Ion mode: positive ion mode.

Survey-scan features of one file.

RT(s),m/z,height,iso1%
927,610.198,7.1e0,-
927,282.229,6.1e0,-
928,102.094,2.2e1,-
928,927.294,1.7e1,-
928,119.962,1.2e1,-
928,672.556,9.1e0,-
928,128.039,8.1e0,-
928,146.995,6.1e0,-
929,247.889,9.1e0,-
929,102.130,7.1e0,-
929,124.092,5.1e0,-
929,350.264,4.1e0,-
930,440.386,1.1e1,-
930,199.189,8.1e0,-
932,238.268,1.7e1,-
932,100.966,1.2e1,-
932,283.286,1.1e1,-
932,527.465,9.1e0,-
933,153.134,1.1e1,-
933,615.510,1.1e1,-
933,519.177,4.1e0,-
933,137.142,3.0e0,-
934,391.307,2.3e1,40
934,575.446,8.1e0,-
934,659.544,8.1e0,-
934,313.914,7.1e0,-
935,102.017,7.5e0,-
935,717.230,5.1e0,-
936,482.854,1.0e1,-
936,300.893,7.1e0,-
937,394.369,8.1e0,-
938,149.035,1.3e1,-
938,270.291,1.0e1,-
939,438.400,1.4e1,-
939,610.200,8.1e0,-
939,137.974,6.1e0,-
940,282.293,2.1e1,-
940,113.972,1.8e1,-
940,487.367,1.1e1,-
940,335.293,1.1e1,-
940,366.335,6.1e0,-
941,139.994,2.1e1,-
941,759.257,8.1e0,-
941,113.020,4.1e0,-
942,171.154,1.3e1,-
942,425.399,5.1e0,-
943,427.396,1.3e1,-
943,588.215,6.1e0,-
943,274.919,3.0e0,-
944,105.957,5.1e0,-
945,144.991,1.7e1,-
945,179.069,4.1e0,-
945,109.517,4.1e0,-
946,112.976,1.0e1,-
946,410.362,7.4e0,-
946,717.237,7.1e0,-
947,102.098,2.0e1,-
947,284.927,1.0e1,-
947,532.398,5.8e0,-
948,108.914,1.0e1,-
948,236.178,7.1e0,-
949,570.492,2.2e1,-
949,658.542,1.8e1,-
949,684.227,1.0e1,-
949,142.104,1.0e1,-
949,328.307,7.1e0,-
949,279.183,5.7e0,-
950,538.189,1.4e1,-
950,186.988,1.1e1,-
950,640.211,5.1e0,-
951,702.559,1.8e1,-
951,392.301,1.3e1,-
951,528.449,1.0e1,-
951,424.380,8.0e0,-
951,124.092,5.1e0,-
952,527.458,1.2e1,-
952,371.330,5.1e0,-
952,328.295,3.0e0,-
953,570.482,2.3e1,-
953,223.998,1.6e1,-
953,407.944,1.5e1,-
953,929.296,4.1e0,-
954,145.959,2.0e1,-
954,427.399,1.6e1,-
954,172.996,1.4e1,-
955,117.964,2.0e1,-
956,537.187,1.7e1,-
956,106.912,1.3e1,-
956,102.135,1.1e1,-
956,105.962,1.0e1,-
956,380.338,9.1e0,-
956,760.233,6.1e0,-
957,659.539,9.1e0,-
958,112.021,2.1e1,-
958,485.430,1.1e1,-
958,228.205,9.1e0,-
958,340.363,6.1e0,-
958,111.519,4.1e0,-
959,200.981,6.1e0,-
960,385.361,1.5e1,-
